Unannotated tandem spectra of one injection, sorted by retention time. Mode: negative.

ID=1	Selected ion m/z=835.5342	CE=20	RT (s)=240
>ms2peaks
[835.5333,100%]
[281.2460,21%]
[255.2304,15%]
[277.2197,12%]
[241.0106,8%]
[279.2315,8%]
[392.2267,6%]
[242.0170,5%]
[297.0461,5%]
[579.2982,4%]

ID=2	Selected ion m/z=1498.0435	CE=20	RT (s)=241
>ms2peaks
[721.5045,100%]
[722.5071,32%]
[723.5106,5%]
[255.2323,2%]

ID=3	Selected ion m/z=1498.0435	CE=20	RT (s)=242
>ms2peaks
[721.5014,100%]
[722.5040,31%]
[723.5117,3%]
[255.2365,3%]

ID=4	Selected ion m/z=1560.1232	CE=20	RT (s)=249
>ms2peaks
[802.5613,100%]
[742.5408,63%]
[803.5623,28%]
[1560.1205,28%]
[743.5393,20%]
[279.2317,6%]
[1500.0891,4%]
[152.5505,4%]
[804.5638,2%]

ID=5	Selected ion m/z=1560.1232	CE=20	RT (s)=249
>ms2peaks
[802.5601,100%]
[742.5447,73%]
[1560.1147,35%]
[803.5656,34%]
[743.5446,22%]
[802.6752,2%]
[1501.1091,2%]
[744.5341,2%]

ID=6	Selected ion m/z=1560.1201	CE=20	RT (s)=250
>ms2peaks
[802.5615,100%]
[742.5363,67%]
[803.5638,37%]
[1560.1215,32%]
[743.5411,17%]
[1500.1107,4%]
[804.5837,2%]
[1526.6459,2%]

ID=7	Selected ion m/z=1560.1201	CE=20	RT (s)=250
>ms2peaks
[802.5581,100%]
[742.5367,69%]
[803.5632,39%]
[1560.1125,32%]
[743.5457,19%]
[1500.1279,5%]

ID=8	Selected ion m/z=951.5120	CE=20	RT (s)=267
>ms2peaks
[951.5123,100%]
[555.1891,36%]
[556.1866,17%]
[540.1649,14%]
[554.1777,12%]
[905.5087,8%]
[906.5051,7%]
[626.2034,7%]
[627.2097,7%]
[541.1671,6%]

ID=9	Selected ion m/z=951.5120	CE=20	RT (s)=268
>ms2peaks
[951.5118,100%]
[555.1878,33%]
[556.1908,18%]
[540.1650,12%]
[905.5040,10%]
[554.1815,10%]
[626.2012,8%]
[627.2066,8%]
[906.5093,6%]
[541.1694,6%]

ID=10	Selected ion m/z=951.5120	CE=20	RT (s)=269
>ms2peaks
[951.5135,100%]
[555.1891,32%]
[556.1920,16%]
[540.1666,12%]
[554.1812,10%]
[905.5074,9%]
[627.2076,8%]
[626.2041,8%]
[906.5126,7%]
[557.1948,7%]

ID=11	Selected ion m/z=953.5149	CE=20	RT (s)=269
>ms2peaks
[953.5161,100%]
[951.5132,53%]
[555.1882,35%]
[556.1909,34%]
[557.1904,20%]
[540.1668,14%]
[541.1697,13%]
[906.5129,13%]
[627.2062,12%]
[554.1802,12%]

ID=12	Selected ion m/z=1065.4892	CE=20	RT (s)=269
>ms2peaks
[158.9750,100%]
[1065.4878,48%]
[711.1473,28%]
[100.9337,16%]
[1007.4495,16%]
[712.1227,15%]
[710.1346,12%]
[1008.4548,11%]
[712.1611,9%]
[989.4328,8%]

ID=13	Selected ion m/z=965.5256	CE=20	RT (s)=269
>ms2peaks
[965.5286,100%]
[555.1880,26%]
[540.1570,12%]
[556.1886,11%]
[905.5070,9%]
[554.1851,9%]
[626.2048,6%]
[541.1633,5%]
[557.1884,5%]
[907.5275,3%]

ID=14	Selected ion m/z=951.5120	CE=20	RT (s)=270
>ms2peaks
[951.5119,100%]
[555.1882,29%]
[556.1909,14%]
[540.1656,11%]
[554.1803,9%]
[905.5081,8%]
[627.2084,7%]
[626.2015,7%]
[906.5093,6%]
[557.1893,6%]

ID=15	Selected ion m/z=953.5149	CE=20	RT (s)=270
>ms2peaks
[953.5150,100%]
[951.5136,54%]
[555.1873,36%]
[556.1908,33%]
[557.1915,20%]
[540.1666,13%]
[541.1702,12%]
[554.1826,12%]
[906.5104,11%]
[627.2075,11%]

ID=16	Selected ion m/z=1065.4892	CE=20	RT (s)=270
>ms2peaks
[158.9739,100%]
[1065.4821,52%]
[711.1446,36%]
[712.1434,21%]
[1007.4601,19%]
[710.1284,16%]
[1008.4586,15%]
[159.9772,12%]
[989.4394,11%]
[100.9315,9%]

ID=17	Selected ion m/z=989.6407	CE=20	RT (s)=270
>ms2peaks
[397.1360,100%]
[943.6553,67%]
[379.1146,47%]
[279.2410,43%]
[283.2650,33%]
[398.1266,23%]
[944.5955,17%]
[659.3629,14%]
[681.4126,14%]
[663.3882,13%]

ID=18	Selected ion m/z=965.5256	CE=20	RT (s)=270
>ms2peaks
[965.5313,100%]
[555.1868,38%]
[556.1934,12%]
[554.1807,12%]
[540.1678,11%]
[557.1878,8%]
[906.4973,7%]
[905.5016,6%]
[626.2095,6%]
[627.2111,4%]

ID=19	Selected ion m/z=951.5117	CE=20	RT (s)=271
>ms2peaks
[951.5096,100%]
[555.1879,31%]
[556.1901,15%]
[540.1654,11%]
[554.1815,10%]
[905.5068,9%]
[627.2070,8%]
[626.2020,7%]
[557.1907,7%]
[906.5084,6%]

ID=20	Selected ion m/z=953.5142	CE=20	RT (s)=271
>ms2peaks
[953.5161,100%]
[951.5134,55%]
[555.1878,28%]
[556.1923,25%]
[557.1915,14%]
[541.1685,10%]
[540.1652,10%]
[906.5121,9%]
[627.2078,9%]
[554.1813,9%]

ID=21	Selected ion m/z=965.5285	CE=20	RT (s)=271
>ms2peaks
[965.5247,100%]
[555.1924,28%]
[556.1850,15%]
[626.1978,9%]
[540.1619,9%]
[554.1848,8%]
[905.4957,8%]
[627.2148,8%]
[557.1891,4%]
[497.1819,4%]

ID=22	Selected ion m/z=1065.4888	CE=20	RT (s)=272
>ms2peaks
[158.9747,100%]
[1065.4840,52%]
[711.1379,51%]
[100.9359,21%]
[1007.4513,20%]
[1008.4683,15%]
[712.1500,13%]
[661.0862,12%]
[713.1366,11%]
[710.1360,9%]

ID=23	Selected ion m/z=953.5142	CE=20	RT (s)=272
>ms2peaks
[953.5158,100%]
[951.5136,59%]
[555.1872,34%]
[556.1895,32%]
[557.1899,19%]
[541.1681,12%]
[906.5075,11%]
[540.1649,11%]
[554.1807,11%]
[627.2066,10%]

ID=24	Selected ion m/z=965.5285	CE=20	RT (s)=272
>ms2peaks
[965.5268,100%]
[555.1843,36%]
[540.1642,16%]
[626.1968,11%]
[556.1830,8%]
[541.1684,6%]
[905.5128,6%]
[569.2042,5%]
[554.1930,4%]
[556.2150,4%]

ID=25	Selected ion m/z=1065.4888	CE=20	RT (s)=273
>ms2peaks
[158.9758,100%]
[1065.4801,43%]
[711.1409,37%]
[100.9311,30%]
[712.1432,21%]
[1007.4442,15%]
[680.1159,14%]
[710.1317,13%]
[100.9262,12%]
[1008.4546,11%]

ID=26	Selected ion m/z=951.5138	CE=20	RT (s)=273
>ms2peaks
[951.5154,100%]
[555.1900,31%]
[556.1926,13%]
[540.1660,11%]
[554.1821,9%]
[905.5117,9%]
[627.2106,8%]
[626.2008,7%]
[557.1920,7%]
[906.5103,6%]

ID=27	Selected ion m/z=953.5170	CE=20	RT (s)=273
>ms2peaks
[953.5178,100%]
[951.5158,51%]
[555.1904,31%]
[556.1912,30%]
[557.1907,14%]
[906.5104,11%]
[554.1801,11%]
[627.2109,11%]
[541.1690,10%]
[540.1649,10%]

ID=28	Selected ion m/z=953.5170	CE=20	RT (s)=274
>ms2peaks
[953.5161,100%]
[951.5119,49%]
[556.1910,32%]
[555.1880,32%]
[557.1885,16%]
[541.1693,11%]
[906.5098,11%]
[627.2045,10%]
[540.1671,10%]
[628.2082,8%]

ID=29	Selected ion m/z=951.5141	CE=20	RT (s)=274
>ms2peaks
[951.5134,100%]
[555.1874,31%]
[556.1891,15%]
[540.1654,11%]
[554.1802,8%]
[905.5092,8%]
[627.2155,7%]
[626.2028,7%]
[906.5092,7%]
[557.1889,6%]

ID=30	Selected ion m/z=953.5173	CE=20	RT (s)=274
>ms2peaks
[953.5172,100%]
[951.5217,51%]
[555.1923,41%]
[556.1924,35%]
[540.1688,19%]
[557.1944,15%]
[627.2083,14%]
[541.1732,13%]
[628.2105,10%]
[554.1834,10%]

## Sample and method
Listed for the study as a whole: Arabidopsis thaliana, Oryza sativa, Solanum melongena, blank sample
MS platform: Waters XEVO-G2QTOF
Study: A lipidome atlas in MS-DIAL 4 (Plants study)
